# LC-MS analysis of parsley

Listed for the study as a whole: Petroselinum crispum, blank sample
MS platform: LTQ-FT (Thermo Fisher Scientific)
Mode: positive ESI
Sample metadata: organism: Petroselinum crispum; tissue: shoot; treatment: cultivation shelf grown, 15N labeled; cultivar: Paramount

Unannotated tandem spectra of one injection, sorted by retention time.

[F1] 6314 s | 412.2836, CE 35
mz = { 397.0846,396.0636,395.1471,394.1324,384.3165,371.0153,369.1767,368.1629,367.2153,366.1300,337.3024,319.2876,295.3285,241.1869,227.2564,213.2407,173.9732 };
intensity = { 6,4,46,70,5,8,4,10,6,13,100,30,4,6,5,5,6 };

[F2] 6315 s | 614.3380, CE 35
mz = { 608.8543,605.4085,604.6824,602.2245,599.6318,598.8021,597.5734,596.4860,595.7635,593.7519,593.0815,591.2951,590.4506,583.6827,583.0009,581.9338,573.7242,572.8331,571.9269,570.5558,569.8121,568.9842,568.2901,560.2928,557.4846,555.3206,551.1401,542.8535,542.1971,534.6528,530.5981,521.4358,426.9425,378.3568,335.3222,300.9164 };
intensity = { 12,29,48,18,47,18,65,94,76,31,23,17,37,10,10,18,50,100,26,29,41,35,32,10,11,11,10,18,53,14,20,10,15,10,12,11 };

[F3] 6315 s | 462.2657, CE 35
mz = { 444.4257,421.8832,420.9066,418.8398,337.2872,319.3611,227.0494,209.0102,207.9541,207.0134,194.0172,193.0176 };
intensity = { 14,4,12,5,100,26,4,7,5,12,4,26 };

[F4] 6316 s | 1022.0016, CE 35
mz = { 891.1974,890.1479,791.1658,790.1477,779.2280,778.0638,678.2365,666.0796 };
intensity = { 14,100,4,22,9,27,11,5 };

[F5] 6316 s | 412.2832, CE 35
mz = { 396.9496,396.0874,395.1768,394.1739,384.2498,371.1667,369.1685,368.1927,367.2586,366.1560,337.2868,319.2632,227.2880,174.0760 };
intensity = { 10,6,47,73,7,7,7,8,7,17,100,27,5,6 };

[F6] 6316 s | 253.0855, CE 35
mz = { 244.1405,238.0526,236.9691,235.9624,234.9357,234.1800,229.8820,226.0717,225.0616,224.1330,223.0109,212.8620,212.0050,211.0719,210.1068,209.1813,207.0602,198.1342,197.0863,196.0856,185.1236,183.1913,177.0411,172.9915,172.1556,169.0307,159.1310,157.1129,152.0302,151.1109,145.0772,143.1045,128.9354,105.0557 };
intensity = { 5,17,16,8,91,8,5,20,100,28,8,4,37,15,14,16,7,5,22,5,5,10,6,12,4,9,6,5,9,85,10,7,7,5 };

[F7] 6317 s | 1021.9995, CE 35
mz = { 891.2333,890.0825,790.0713,779.1215,778.0887,678.1238,666.0542 };
intensity = { 14,100,19,8,31,7,7 };

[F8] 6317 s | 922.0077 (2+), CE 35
mz = { 791.1652,790.1050,770.1837,679.0439,678.1279,566.0782 };
intensity = { 15,100,5,10,33,7 };

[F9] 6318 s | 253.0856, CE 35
mz = { 238.1226,237.0276,235.9873,234.9142,232.8390,229.8978,226.1190,225.1699,224.2213,222.9654,212.9765,211.9375,211.2169,209.9786,209.1134,207.0286,197.0439,183.1595,180.9550,179.0033,178.1716,173.0450,169.0018,154.9461,152.1006,150.9722,145.0592,143.0562,129.0902 };
intensity = { 27,6,16,100,5,6,6,95,14,4,4,34,20,12,21,6,30,9,4,4,4,16,14,4,5,71,8,5,10 };

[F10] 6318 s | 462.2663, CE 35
mz = { 444.5064,420.9073,337.2700,319.2724,227.2479,209.0593,208.0956,207.0539,193.0609 };
intensity = { 9,13,100,24,5,8,5,9,14 };

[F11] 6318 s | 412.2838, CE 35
mz = { 397.0181,396.1210,395.1537,394.2344,384.1862,371.0776,370.4308,368.2612,367.1107,366.1584,337.3565,319.2986,227.2352,173.9973 };
intensity = { 5,6,42,62,5,5,6,8,5,15,100,30,6,7 };
